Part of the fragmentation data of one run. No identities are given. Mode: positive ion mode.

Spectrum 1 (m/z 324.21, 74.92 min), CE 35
<peaks>
211.99 Th / 364
268.10 Th / 9999
306.23 Th / 113
</peaks>

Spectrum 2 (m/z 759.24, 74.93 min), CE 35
<peaks>
281.05 Th / 611
320.74 Th / 534
359.00 Th / 1455
404.39 Th / 614
413.55 Th / 643
421.20 Th / 763
451.18 Th / 1323
452.36 Th / 704
466.97 Th / 499
483.22 Th / 9208
621.15 Th / 9999
672.72 Th / 704
675.56 Th / 508
703.97 Th / 735
722.42 Th / 659
723.23 Th / 2406
740.65 Th / 1317
741.51 Th / 642
</peaks>

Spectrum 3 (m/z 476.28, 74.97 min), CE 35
<peaks>
243.24 Th / 233
261.17 Th / 529
304.41 Th / 301
317.15 Th / 107
335.34 Th / 7968
415.15 Th / 926
433.15 Th / 101
458.18 Th / 9999
</peaks>

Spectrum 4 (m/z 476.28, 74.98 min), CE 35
<peaks>
244.24 Th / 147
262.16 Th / 302
305.36 Th / 220
335.34 Th / 1326
336.24 Th / 6191
356.66 Th / 105
415.24 Th / 209
416.15 Th / 918
431.69 Th / 119
433.98 Th / 289
458.24 Th / 668
459.21 Th / 9999
</peaks>

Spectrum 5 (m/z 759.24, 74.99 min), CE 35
<peaks>
321.37 Th / 3835
371.37 Th / 1654
414.42 Th / 910
451.03 Th / 1970
483.20 Th / 9999
495.33 Th / 919
503.20 Th / 1341
513.39 Th / 925
589.67 Th / 2273
610.55 Th / 1141
613.73 Th / 1019
621.28 Th / 7904
622.50 Th / 998
678.25 Th / 1615
696.37 Th / 1650
711.29 Th / 1178
740.45 Th / 2374
741.25 Th / 2820
</peaks>

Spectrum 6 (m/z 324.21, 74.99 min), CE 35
<peaks>
212.10 Th / 315
268.13 Th / 9999
306.04 Th / 214
</peaks>

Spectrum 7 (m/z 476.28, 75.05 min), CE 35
<peaks>
243.28 Th / 143
244.30 Th / 214
261.21 Th / 382
262.29 Th / 547
304.56 Th / 123
335.30 Th / 6371
336.27 Th / 6645
415.21 Th / 639
416.28 Th / 751
433.29 Th / 323
458.24 Th / 6762
459.18 Th / 9999
</peaks>

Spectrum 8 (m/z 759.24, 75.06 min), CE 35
<peaks>
324.96 Th / 381
327.38 Th / 927
337.25 Th / 845
345.54 Th / 965
359.34 Th / 644
451.25 Th / 2571
457.31 Th / 509
470.33 Th / 413
483.27 Th / 9999
487.31 Th / 370
537.36 Th / 361
570.17 Th / 569
573.84 Th / 831
621.23 Th / 5712
673.50 Th / 424
712.80 Th / 434
740.59 Th / 528
741.32 Th / 1438
</peaks>

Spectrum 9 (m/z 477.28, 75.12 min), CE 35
<peaks>
154.90 Th / 146
243.15 Th / 163
244.23 Th / 170
261.19 Th / 319
262.27 Th / 491
304.24 Th / 114
305.37 Th / 213
335.26 Th / 5161
336.24 Th / 6972
415.20 Th / 779
416.27 Th / 722
433.42 Th / 105
434.18 Th / 153
458.23 Th / 5268
459.20 Th / 9999
</peaks>

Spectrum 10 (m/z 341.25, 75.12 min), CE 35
<peaks>
108.98 Th / 184
121.02 Th / 376
135.03 Th / 483
146.99 Th / 181
149.07 Th / 332
156.99 Th / 151
159.02 Th / 147
161.03 Th / 246
163.16 Th / 117
173.09 Th / 150
203.23 Th / 151
217.14 Th / 119
245.16 Th / 189
247.19 Th / 565
299.18 Th / 161
305.23 Th / 235
323.23 Th / 9999
341.23 Th / 166
</peaks>

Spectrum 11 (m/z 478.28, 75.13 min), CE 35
<peaks>
183.93 Th / 111
244.12 Th / 132
245.26 Th / 178
261.01 Th / 127
301.20 Th / 137
319.47 Th / 227
324.25 Th / 108
335.19 Th / 1589
336.20 Th / 1380
337.27 Th / 4157
408.75 Th / 193
415.31 Th / 271
417.18 Th / 845
432.99 Th / 159
435.28 Th / 109
458.13 Th / 323
460.10 Th / 9999
460.99 Th / 372
</peaks>

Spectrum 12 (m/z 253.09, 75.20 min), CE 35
<peaks>
103.75 Th / 516
128.99 Th / 1089
129.88 Th / 830
150.90 Th / 9999
151.95 Th / 8734
153.02 Th / 1179
162.02 Th / 557
167.95 Th / 640
175.80 Th / 1361
179.98 Th / 709
197.99 Th / 1634
206.03 Th / 938
208.23 Th / 581
210.14 Th / 2378
226.06 Th / 1758
236.19 Th / 3750
238.95 Th / 2157
253.17 Th / 2286
</peaks>

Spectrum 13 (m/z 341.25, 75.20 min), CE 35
<peaks>
247.08 Th / 137
307.22 Th / 350
325.20 Th / 9999
</peaks>

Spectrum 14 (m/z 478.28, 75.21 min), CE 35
<peaks>
261.23 Th / 194
262.16 Th / 293
262.99 Th / 245
271.20 Th / 154
301.28 Th / 155
304.18 Th / 159
335.33 Th / 1372
336.37 Th / 1311
337.35 Th / 4387
397.16 Th / 164
415.13 Th / 240
416.27 Th / 218
417.17 Th / 686
434.35 Th / 139
435.37 Th / 254
458.34 Th / 382
459.15 Th / 358
460.26 Th / 9999
</peaks>

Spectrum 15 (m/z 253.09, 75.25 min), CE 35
<peaks>
128.91 Th / 644
129.91 Th / 931
151.00 Th / 7861
151.91 Th / 9999
152.84 Th / 1147
161.92 Th / 1048
166.91 Th / 591
168.07 Th / 809
176.02 Th / 1161
182.13 Th / 772
196.11 Th / 957
198.08 Th / 802
210.09 Th / 1772
217.95 Th / 898
226.09 Th / 1161
236.00 Th / 2976
239.10 Th / 2683
252.97 Th / 981
</peaks>

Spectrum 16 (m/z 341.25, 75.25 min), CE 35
<peaks>
247.32 Th / 106
307.20 Th / 343
325.22 Th / 9999
</peaks>

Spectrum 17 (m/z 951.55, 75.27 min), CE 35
<peaks>
335.38 Th / 6074
476.08 Th / 7655
493.60 Th / 1371
669.25 Th / 1396
670.12 Th / 3581
672.83 Th / 9999
719.72 Th / 1915
788.87 Th / 1460
812.97 Th / 8422
829.86 Th / 909
872.81 Th / 4482
877.26 Th / 1741
890.43 Th / 4023
915.30 Th / 5698
918.74 Th / 2854
921.36 Th / 1648
933.39 Th / 2016
</peaks>

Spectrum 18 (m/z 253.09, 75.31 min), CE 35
<peaks>
128.84 Th / 1783
129.86 Th / 1028
150.88 Th / 8305
152.00 Th / 9999
152.93 Th / 700
180.10 Th / 746
183.41 Th / 832
197.99 Th / 1753
206.02 Th / 1008
208.08 Th / 1343
210.06 Th / 1838
218.09 Th / 615
226.11 Th / 2248
236.08 Th / 4243
237.25 Th / 716
238.30 Th / 866
239.17 Th / 2395
253.44 Th / 3674
</peaks>

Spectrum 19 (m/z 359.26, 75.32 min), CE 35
<peaks>
108.98 Th / 271
160.73 Th / 226
170.85 Th / 236
172.90 Th / 216
199.22 Th / 266
222.93 Th / 271
245.12 Th / 390
251.29 Th / 1101
265.49 Th / 320
270.94 Th / 524
283.55 Th / 256
299.15 Th / 248
301.29 Th / 236
313.25 Th / 428
323.33 Th / 1016
327.14 Th / 363
341.16 Th / 9999
341.81 Th / 235
</peaks>

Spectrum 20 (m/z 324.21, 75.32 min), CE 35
<peaks>
212.06 Th / 337
268.10 Th / 9999
306.23 Th / 159
</peaks>

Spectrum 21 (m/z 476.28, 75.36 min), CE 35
<peaks>
243.20 Th / 238
261.14 Th / 468
304.33 Th / 230
317.29 Th / 148
335.32 Th / 7841
415.18 Th / 880
458.22 Th / 9999
</peaks>

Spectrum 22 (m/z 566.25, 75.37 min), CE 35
<peaks>
236.07 Th / 624
259.07 Th / 287
342.22 Th / 234
362.15 Th / 185
372.35 Th / 212
388.30 Th / 9999
394.32 Th / 179
414.20 Th / 322
420.09 Th / 332
422.34 Th / 201
463.17 Th / 579
469.20 Th / 215
491.30 Th / 4765
505.89 Th / 193
530.14 Th / 558
547.55 Th / 801
548.34 Th / 2575
549.31 Th / 873
</peaks>

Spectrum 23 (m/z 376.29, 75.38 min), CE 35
<peaks>
175.00 Th / 903
193.20 Th / 867
254.99 Th / 817
263.87 Th / 1065
273.29 Th / 908
313.18 Th / 1444
317.98 Th / 991
321.49 Th / 908
323.06 Th / 1236
326.47 Th / 2008
331.18 Th / 1174
334.98 Th / 1271
340.34 Th / 3911
341.16 Th / 4543
348.41 Th / 1993
349.08 Th / 1013
358.23 Th / 9999
359.28 Th / 6874
</peaks>

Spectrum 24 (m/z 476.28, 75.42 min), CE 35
<peaks>
198.03 Th / 135
243.25 Th / 316
261.29 Th / 483
304.35 Th / 217
317.33 Th / 161
335.25 Th / 7992
413.02 Th / 104
415.14 Th / 1182
433.26 Th / 104
440.40 Th / 109
458.18 Th / 9999
</peaks>

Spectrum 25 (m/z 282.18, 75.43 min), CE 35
<peaks>
169.97 Th / 1011
181.98 Th / 1362
183.06 Th / 834
184.09 Th / 926
196.08 Th / 2195
197.13 Th / 1498
198.10 Th / 6381
209.96 Th / 1066
211.04 Th / 1288
212.10 Th / 1175
224.06 Th / 1517
225.12 Th / 1555
238.08 Th / 982
239.11 Th / 924
252.13 Th / 2237
253.25 Th / 1590
254.19 Th / 9999
264.21 Th / 1418
</peaks>

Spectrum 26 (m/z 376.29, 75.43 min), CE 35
<peaks>
206.17 Th / 852
229.70 Th / 1717
251.16 Th / 884
264.13 Th / 1274
302.08 Th / 831
309.10 Th / 866
313.09 Th / 2012
314.33 Th / 1894
331.05 Th / 829
332.09 Th / 2046
334.78 Th / 1949
340.60 Th / 4692
341.37 Th / 2678
345.23 Th / 967
358.31 Th / 9999
359.17 Th / 4824
362.47 Th / 1213
370.08 Th / 1071
</peaks>

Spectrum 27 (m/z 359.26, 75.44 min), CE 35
<peaks>
123.01 Th / 223
196.89 Th / 370
211.10 Th / 232
230.96 Th / 271
247.25 Th / 974
251.12 Th / 1637
265.05 Th / 592
269.20 Th / 430
275.21 Th / 398
286.99 Th / 372
289.40 Th / 277
295.03 Th / 283
315.19 Th / 277
323.27 Th / 576
327.27 Th / 202
329.40 Th / 424
331.15 Th / 440
341.25 Th / 9999
</peaks>

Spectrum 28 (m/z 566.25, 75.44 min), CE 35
<peaks>
178.95 Th / 154
236.12 Th / 556
259.16 Th / 156
278.12 Th / 223
313.26 Th / 152
342.12 Th / 231
344.22 Th / 227
388.34 Th / 9999
419.43 Th / 142
420.34 Th / 251
440.23 Th / 287
463.36 Th / 520
491.21 Th / 3171
530.09 Th / 181
547.64 Th / 516
548.30 Th / 1302
549.10 Th / 331
555.96 Th / 139
</peaks>

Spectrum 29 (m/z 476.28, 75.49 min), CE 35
<peaks>
175.02 Th / 113
243.23 Th / 402
261.25 Th / 633
297.10 Th / 130
304.29 Th / 245
317.49 Th / 128
335.22 Th / 9999
338.06 Th / 213
349.18 Th / 172
379.30 Th / 160
413.41 Th / 207
414.55 Th / 207
415.21 Th / 1088
429.17 Th / 120
433.20 Th / 166
458.16 Th / 9838
459.20 Th / 280
</peaks>

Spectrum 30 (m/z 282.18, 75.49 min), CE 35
<peaks>
170.06 Th / 1189
182.05 Th / 1509
194.07 Th / 770
195.96 Th / 2376
197.14 Th / 1902
198.03 Th / 6542
208.14 Th / 727
210.07 Th / 987
211.08 Th / 1442
212.05 Th / 1301
224.09 Th / 1493
225.12 Th / 1550
238.14 Th / 1005
239.10 Th / 732
252.19 Th / 2246
253.25 Th / 1399
254.17 Th / 9999
264.13 Th / 1064
</peaks>

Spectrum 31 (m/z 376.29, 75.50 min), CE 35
<peaks>
166.86 Th / 1351
210.97 Th / 1352
238.06 Th / 1903
255.06 Th / 1726
264.05 Th / 1791
265.67 Th / 1263
285.01 Th / 1151
303.44 Th / 1384
313.21 Th / 3693
326.85 Th / 1134
331.58 Th / 1393
335.39 Th / 1521
340.49 Th / 2661
341.32 Th / 3064
348.24 Th / 1428
353.49 Th / 1371
358.25 Th / 9999
359.24 Th / 8456
</peaks>

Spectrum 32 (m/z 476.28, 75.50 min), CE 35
<peaks>
262.28 Th / 793
286.99 Th / 279
305.40 Th / 492
311.25 Th / 235
317.25 Th / 252
335.34 Th / 1116
336.30 Th / 4660
339.06 Th / 820
349.33 Th / 245
403.04 Th / 350
414.35 Th / 235
415.31 Th / 267
416.27 Th / 670
417.50 Th / 351
434.25 Th / 424
445.35 Th / 238
459.14 Th / 9999
460.20 Th / 489
</peaks>

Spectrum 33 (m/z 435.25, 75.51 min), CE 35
<peaks>
149.03 Th / 383
173.06 Th / 592
263.27 Th / 812
287.05 Th / 673
296.57 Th / 817
297.36 Th / 385
319.36 Th / 680
337.36 Th / 3645
361.21 Th / 801
371.83 Th / 521
374.82 Th / 427
377.31 Th / 413
389.10 Th / 360
394.00 Th / 402
399.34 Th / 1369
417.01 Th / 9999
418.00 Th / 2607
425.74 Th / 2522
</peaks>

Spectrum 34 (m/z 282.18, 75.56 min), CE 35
<peaks>
169.98 Th / 815
182.02 Th / 1378
183.11 Th / 785
184.04 Th / 814
193.99 Th / 873
196.07 Th / 2167
197.13 Th / 1836
198.02 Th / 6542
210.06 Th / 1036
211.08 Th / 1345
212.07 Th / 987
224.04 Th / 1197
225.09 Th / 1329
238.17 Th / 970
252.13 Th / 2195
253.11 Th / 1168
254.18 Th / 9999
264.16 Th / 1103
</peaks>

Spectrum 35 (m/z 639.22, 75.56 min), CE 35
<peaks>
276.95 Th / 631
310.18 Th / 626
321.30 Th / 668
381.33 Th / 1174
390.33 Th / 646
439.20 Th / 1169
450.95 Th / 2942
451.73 Th / 660
471.27 Th / 3969
483.27 Th / 9999
501.14 Th / 5165
523.25 Th / 497
576.90 Th / 493
579.38 Th / 483
592.93 Th / 799
608.08 Th / 509
621.03 Th / 3510
621.76 Th / 857
</peaks>

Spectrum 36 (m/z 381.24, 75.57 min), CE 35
<peaks>
176.75 Th / 129
178.38 Th / 109
195.16 Th / 146
220.02 Th / 126
303.13 Th / 131
309.67 Th / 162
311.23 Th / 162
320.57 Th / 116
321.33 Th / 215
323.44 Th / 134
328.29 Th / 953
329.27 Th / 870
339.61 Th / 140
346.25 Th / 4648
347.30 Th / 596
348.91 Th / 105
363.23 Th / 9999
364.34 Th / 2934
</peaks>

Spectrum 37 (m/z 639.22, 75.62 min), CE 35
<peaks>
253.07 Th / 418
322.35 Th / 494
409.64 Th / 250
439.35 Th / 1034
451.19 Th / 1301
469.27 Th / 740
471.19 Th / 8778
483.25 Th / 9999
493.03 Th / 263
501.15 Th / 2578
525.52 Th / 321
547.13 Th / 311
548.94 Th / 555
587.86 Th / 406
595.41 Th / 288
597.54 Th / 380
609.07 Th / 575
621.02 Th / 3613
</peaks>

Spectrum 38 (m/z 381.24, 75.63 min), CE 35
<peaks>
179.01 Th / 185
200.98 Th / 238
208.98 Th / 226
263.17 Th / 173
292.94 Th / 191
303.26 Th / 336
311.26 Th / 291
318.31 Th / 263
321.24 Th / 243
323.20 Th / 354
328.35 Th / 1428
329.38 Th / 1550
337.28 Th / 173
345.68 Th / 920
346.37 Th / 3921
347.28 Th / 997
363.22 Th / 9999
364.32 Th / 3706
</peaks>

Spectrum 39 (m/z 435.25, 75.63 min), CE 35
<peaks>
206.97 Th / 864
241.08 Th / 816
263.26 Th / 1802
287.24 Th / 1171
296.10 Th / 1120
297.14 Th / 2251
337.36 Th / 7856
343.49 Th / 753
345.14 Th / 756
361.19 Th / 1745
377.30 Th / 1614
385.47 Th / 1019
393.68 Th / 1280
399.13 Th / 1800
417.05 Th / 9999
417.85 Th / 1044
425.38 Th / 1126
426.16 Th / 2435
</peaks>

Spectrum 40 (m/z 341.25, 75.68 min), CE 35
<peaks>
172.87 Th / 101
247.16 Th / 172
307.28 Th / 328
325.18 Th / 9999
</peaks>

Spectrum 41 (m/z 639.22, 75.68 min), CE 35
<peaks>
222.01 Th / 369
285.36 Th / 300
359.46 Th / 417
363.18 Th / 344
400.73 Th / 384
439.33 Th / 509
444.62 Th / 289
451.16 Th / 2859
470.53 Th / 487
471.25 Th / 6674
483.28 Th / 9999
488.53 Th / 284
497.21 Th / 500
501.11 Th / 3596
555.44 Th / 335
565.40 Th / 292
603.44 Th / 436
621.17 Th / 6298
</peaks>

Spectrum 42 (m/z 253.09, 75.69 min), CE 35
<peaks>
128.87 Th / 1509
130.00 Th / 1590
148.03 Th / 884
150.95 Th / 7724
152.00 Th / 9999
167.92 Th / 997
170.09 Th / 890
175.89 Th / 1123
182.16 Th / 867
196.00 Th / 1172
197.12 Th / 931
198.10 Th / 1125
206.07 Th / 1230
210.13 Th / 2135
226.13 Th / 2702
236.10 Th / 5151
239.13 Th / 2137
253.24 Th / 1499
</peaks>

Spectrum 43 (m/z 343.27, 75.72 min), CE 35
<peaks>
307.25 Th / 370
325.19 Th / 9999
</peaks>

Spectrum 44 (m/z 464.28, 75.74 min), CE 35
<peaks>
201.09 Th / 146
249.20 Th / 423
316.43 Th / 134
320.71 Th / 383
323.32 Th / 8554
324.25 Th / 108
366.45 Th / 143
370.12 Th / 126
401.16 Th / 504
402.12 Th / 288
403.21 Th / 319
406.17 Th / 133
414.37 Th / 230
423.28 Th / 459
428.32 Th / 175
436.05 Th / 334
446.17 Th / 9999
447.09 Th / 451
</peaks>

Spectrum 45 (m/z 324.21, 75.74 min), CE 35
<peaks>
211.96 Th / 339
268.12 Th / 9999
292.02 Th / 121
306.16 Th / 183
</peaks>

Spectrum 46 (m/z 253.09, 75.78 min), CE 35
<peaks>
128.86 Th / 1126
129.95 Th / 1024
150.86 Th / 9999
151.91 Th / 7446
161.97 Th / 676
168.08 Th / 1022
176.04 Th / 856
180.09 Th / 894
182.04 Th / 1212
183.08 Th / 604
184.06 Th / 862
198.10 Th / 640
210.05 Th / 1963
218.16 Th / 1248
226.19 Th / 2309
236.05 Th / 4331
239.13 Th / 3506
253.24 Th / 3130
</peaks>

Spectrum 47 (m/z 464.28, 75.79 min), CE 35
<peaks>
149.23 Th / 104
167.06 Th / 111
185.15 Th / 122
231.25 Th / 203
249.36 Th / 222
292.22 Th / 120
317.69 Th / 107
323.22 Th / 7543
335.67 Th / 139
342.25 Th / 199
401.20 Th / 400
402.94 Th / 830
409.26 Th / 114
423.40 Th / 179
433.43 Th / 114
446.13 Th / 9999
446.89 Th / 240
455.14 Th / 187
</peaks>

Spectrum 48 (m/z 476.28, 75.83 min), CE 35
<peaks>
187.32 Th / 313
198.09 Th / 144
243.21 Th / 1064
261.25 Th / 1352
299.23 Th / 168
304.30 Th / 552
317.27 Th / 452
335.22 Th / 9999
415.24 Th / 3205
419.91 Th / 158
433.03 Th / 267
440.86 Th / 217
443.64 Th / 119
458.28 Th / 9921
459.25 Th / 160
</peaks>

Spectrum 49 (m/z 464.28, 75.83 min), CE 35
<peaks>
154.94 Th / 120
175.07 Th / 120
211.04 Th / 186
231.01 Th / 153
249.30 Th / 468
266.92 Th / 120
323.34 Th / 5844
347.29 Th / 197
366.32 Th / 118
392.37 Th / 121
401.30 Th / 149
403.10 Th / 133
404.32 Th / 289
408.20 Th / 209
415.48 Th / 133
446.23 Th / 9999
447.30 Th / 130
463.90 Th / 130
</peaks>

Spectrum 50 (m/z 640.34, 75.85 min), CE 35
<peaks>
188.04 Th / 200
205.94 Th / 325
286.16 Th / 337
337.29 Th / 294
422.96 Th / 133
439.24 Th / 132
452.07 Th / 171
471.82 Th / 211
472.47 Th / 194
483.55 Th / 140
484.39 Th / 465
502.21 Th / 518
538.35 Th / 768
544.38 Th / 302
556.20 Th / 4079
586.36 Th / 853
604.20 Th / 3374
622.23 Th / 9999
</peaks>

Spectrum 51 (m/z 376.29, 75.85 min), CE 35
<peaks>
157.24 Th / 606
165.29 Th / 709
224.93 Th / 1058
264.41 Th / 763
266.70 Th / 827
274.93 Th / 744
283.05 Th / 643
291.04 Th / 763
302.17 Th / 814
313.17 Th / 2658
325.14 Th / 1100
327.16 Th / 2125
335.17 Th / 637
341.09 Th / 7265
345.11 Th / 622
355.05 Th / 817
358.12 Th / 4748
359.14 Th / 9999
</peaks>

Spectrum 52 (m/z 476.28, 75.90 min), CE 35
<peaks>
205.00 Th / 120
234.15 Th / 109
242.58 Th / 115
243.28 Th / 585
261.19 Th / 1236
299.29 Th / 113
304.31 Th / 255
317.29 Th / 374
335.32 Th / 8427
415.15 Th / 3283
433.32 Th / 175
435.35 Th / 112
458.19 Th / 9999
459.13 Th / 175
</peaks>

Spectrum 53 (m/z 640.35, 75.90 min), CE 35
<peaks>
188.04 Th / 215
206.07 Th / 292
220.01 Th / 161
286.09 Th / 409
304.34 Th / 220
337.32 Th / 275
439.27 Th / 119
472.30 Th / 178
478.29 Th / 201
483.53 Th / 187
484.36 Th / 452
538.34 Th / 845
544.14 Th / 294
556.29 Th / 6821
586.20 Th / 1133
604.27 Th / 5239
621.73 Th / 548
622.36 Th / 9999
</peaks>

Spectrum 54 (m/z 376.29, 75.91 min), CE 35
<peaks>
148.92 Th / 863
203.01 Th / 987
209.13 Th / 1189
219.04 Th / 1317
223.29 Th / 1121
276.24 Th / 952
284.80 Th / 1327
296.71 Th / 1267
313.01 Th / 3213
319.45 Th / 1697
327.09 Th / 4130
331.21 Th / 1388
333.21 Th / 933
340.21 Th / 1363
341.17 Th / 9433
347.91 Th / 4943
358.16 Th / 9999
359.18 Th / 9594
</peaks>

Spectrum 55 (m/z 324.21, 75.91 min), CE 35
<peaks>
212.02 Th / 316
268.17 Th / 9999
306.10 Th / 134
</peaks>

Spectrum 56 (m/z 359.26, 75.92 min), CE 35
<peaks>
135.15 Th / 256
179.02 Th / 235
189.00 Th / 296
221.09 Th / 334
247.33 Th / 501
251.23 Th / 1290
260.24 Th / 257
260.89 Th / 236
265.33 Th / 408
270.47 Th / 279
278.18 Th / 1498
298.25 Th / 298
299.43 Th / 317
312.56 Th / 305
313.50 Th / 417
315.05 Th / 347
323.29 Th / 1194
341.22 Th / 9999
</peaks>

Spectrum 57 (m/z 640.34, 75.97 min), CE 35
<peaks>
188.17 Th / 107
220.03 Th / 149
286.03 Th / 114
337.35 Th / 174
460.18 Th / 101
478.45 Th / 135
484.23 Th / 106
538.37 Th / 845
556.29 Th / 7978
568.44 Th / 143
586.23 Th / 1660
604.25 Th / 5224
622.24 Th / 9999
</peaks>

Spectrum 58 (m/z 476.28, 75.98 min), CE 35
<peaks>
154.88 Th / 157
198.08 Th / 128
243.30 Th / 766
261.12 Th / 1161
304.36 Th / 447
317.26 Th / 370
335.23 Th / 9189
413.38 Th / 197
415.19 Th / 3447
433.25 Th / 439
458.14 Th / 9999
458.83 Th / 117
459.65 Th / 146
460.76 Th / 107
</peaks>

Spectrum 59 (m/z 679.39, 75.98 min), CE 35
<peaks>
297.01 Th / 3361
352.93 Th / 3088
402.55 Th / 3715
434.12 Th / 4775
511.14 Th / 2915
535.04 Th / 3845
559.46 Th / 5717
589.25 Th / 3112
605.18 Th / 3210
619.45 Th / 3357
621.37 Th / 6616
631.37 Th / 4299
633.75 Th / 5117
635.54 Th / 2949
637.89 Th / 3547
651.38 Th / 3195
659.99 Th / 4851
661.21 Th / 9999
</peaks>

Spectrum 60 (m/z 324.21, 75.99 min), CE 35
<peaks>
212.11 Th / 324
268.15 Th / 9999
306.20 Th / 122
</peaks>

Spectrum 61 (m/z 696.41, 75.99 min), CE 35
<peaks>
209.18 Th / 2303
249.96 Th / 3913
252.94 Th / 3054
263.29 Th / 2044
337.32 Th / 9999
355.02 Th / 8402
365.31 Th / 1764
407.37 Th / 3496
499.43 Th / 8197
516.73 Th / 4892
527.05 Th / 6616
544.87 Th / 1764
606.20 Th / 4477
622.08 Th / 4616
635.36 Th / 2517
668.57 Th / 2300
678.22 Th / 4680
679.59 Th / 1726
</peaks>

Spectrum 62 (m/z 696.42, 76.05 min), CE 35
<peaks>
245.12 Th / 848
263.29 Th / 720
300.10 Th / 539
328.63 Th / 429
337.35 Th / 1413
355.03 Th / 5273
355.64 Th / 625
405.18 Th / 615
426.00 Th / 458
499.24 Th / 6337
516.04 Th / 1200
516.93 Th / 1233
600.14 Th / 958
635.46 Th / 538
651.40 Th / 1039
661.05 Th / 5107
678.60 Th / 9999
686.98 Th / 392
</peaks>

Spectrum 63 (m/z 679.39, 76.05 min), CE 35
<peaks>
351.19 Th / 4116
397.13 Th / 4030
430.39 Th / 3464
489.29 Th / 2512
523.04 Th / 5307
533.43 Th / 2732
537.34 Th / 4931
563.26 Th / 3659
565.34 Th / 2395
583.41 Th / 2522
589.20 Th / 5590
597.88 Th / 7114
601.34 Th / 2805
619.45 Th / 3574
623.12 Th / 3154
647.35 Th / 3527
651.68 Th / 4975
660.48 Th / 9999
</peaks>

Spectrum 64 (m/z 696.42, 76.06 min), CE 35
<peaks>
279.22 Th / 5175
283.29 Th / 4487
341.29 Th / 4782
355.58 Th / 4851
356.28 Th / 6733
499.74 Th / 9999
500.46 Th / 6928
524.02 Th / 4211
530.20 Th / 4404
535.36 Th / 3303
591.13 Th / 5829
606.84 Th / 4829
624.05 Th / 7714
661.10 Th / 8153
662.24 Th / 4609
663.48 Th / 3210
678.43 Th / 4121
679.65 Th / 6171
</peaks>

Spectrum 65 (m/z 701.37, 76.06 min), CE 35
<peaks>
347.20 Th / 477
365.12 Th / 742
421.24 Th / 399
539.39 Th / 9999
540.45 Th / 1689
</peaks>

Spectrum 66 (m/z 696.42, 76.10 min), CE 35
<peaks>
263.28 Th / 3340
317.27 Th / 890
324.48 Th / 788
332.26 Th / 668
337.25 Th / 2551
354.65 Th / 3523
355.31 Th / 8212
480.04 Th / 811
481.48 Th / 991
499.37 Th / 9999
516.93 Th / 1758
541.32 Th / 777
637.37 Th / 673
654.63 Th / 684
661.32 Th / 6645
677.41 Th / 2558
678.41 Th / 4526
679.19 Th / 1400
</peaks>

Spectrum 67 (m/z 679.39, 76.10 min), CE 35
<peaks>
394.64 Th / 1825
449.30 Th / 2202
473.53 Th / 1586
490.91 Th / 2541
516.13 Th / 1859
517.31 Th / 3266
561.13 Th / 1520
589.04 Th / 1550
610.71 Th / 1683
620.81 Th / 1553
621.69 Th / 2910
633.09 Th / 2400
636.89 Th / 1584
637.80 Th / 1737
643.22 Th / 2088
660.89 Th / 6210
661.50 Th / 9999
662.30 Th / 2195
</peaks>

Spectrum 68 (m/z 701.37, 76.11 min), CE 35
<peaks>
347.09 Th / 266
365.23 Th / 1025
421.23 Th / 443
539.37 Th / 9999
540.37 Th / 1473
</peaks>

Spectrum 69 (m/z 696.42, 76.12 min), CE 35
<peaks>
291.19 Th / 1767
355.13 Th / 7089
356.03 Th / 2264
369.09 Th / 2666
386.56 Th / 1938
403.14 Th / 2135
416.40 Th / 3227
463.18 Th / 1504
483.15 Th / 1932
499.30 Th / 3718
501.70 Th / 4375
525.42 Th / 2135
533.17 Th / 1754
549.21 Th / 2259
651.18 Th / 1494
662.36 Th / 2715
678.58 Th / 4006
679.71 Th / 9999
</peaks>

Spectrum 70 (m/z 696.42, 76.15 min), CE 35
<peaks>
246.40 Th / 1374
263.06 Th / 1921
352.79 Th / 1407
355.11 Th / 4758
356.29 Th / 1523
416.98 Th / 1542
434.19 Th / 1573
445.94 Th / 1664
499.30 Th / 3091
500.57 Th / 2236
509.62 Th / 1340
524.40 Th / 2602
556.23 Th / 2434
567.31 Th / 1836
611.56 Th / 1406
637.61 Th / 2082
650.88 Th / 3235
679.22 Th / 9999
</peaks>

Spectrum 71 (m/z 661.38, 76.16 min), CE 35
<peaks>
245.27 Th / 1664
263.02 Th / 779
305.36 Th / 854
329.30 Th / 1113
337.24 Th / 5439
347.30 Th / 785
353.35 Th / 2463
371.25 Th / 3901
379.24 Th / 1435
389.24 Th / 1389
407.30 Th / 1010
421.28 Th / 1012
427.43 Th / 2030
445.37 Th / 9477
463.34 Th / 6362
481.32 Th / 9999
499.24 Th / 1831
643.20 Th / 1477
</peaks>

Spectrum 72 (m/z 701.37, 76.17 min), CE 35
<peaks>
347.12 Th / 394
365.11 Th / 997
421.13 Th / 519
539.37 Th / 9999
540.43 Th / 1616
</peaks>

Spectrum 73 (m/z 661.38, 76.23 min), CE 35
<peaks>
245.21 Th / 675
263.23 Th / 1112
305.42 Th / 915
335.28 Th / 706
337.30 Th / 7035
353.41 Th / 2325
371.32 Th / 3164
379.30 Th / 890
389.28 Th / 1180
391.25 Th / 748
407.34 Th / 1297
421.39 Th / 1670
427.34 Th / 1701
445.39 Th / 7377
463.44 Th / 5585
481.22 Th / 9999
499.31 Th / 2060
643.23 Th / 1510
</peaks>

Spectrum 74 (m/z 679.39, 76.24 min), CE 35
<peaks>
281.11 Th / 2151
304.81 Th / 3376
314.22 Th / 4890
332.32 Th / 4985
346.28 Th / 1900
470.17 Th / 2002
503.35 Th / 6645
547.32 Th / 5004
575.62 Th / 3725
578.15 Th / 3308
586.83 Th / 2173
590.07 Th / 3737
611.44 Th / 3015
618.38 Th / 3408
620.28 Th / 2690
623.38 Th / 2529
637.88 Th / 9999
655.50 Th / 4440
</peaks>

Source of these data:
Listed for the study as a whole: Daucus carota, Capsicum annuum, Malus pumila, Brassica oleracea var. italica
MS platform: LTQ-FT (Thermo Fisher Scientific)
Sample: isolate: KDRI2022_SE62_KP003; tissue: root; organism: Daucus carota
Project: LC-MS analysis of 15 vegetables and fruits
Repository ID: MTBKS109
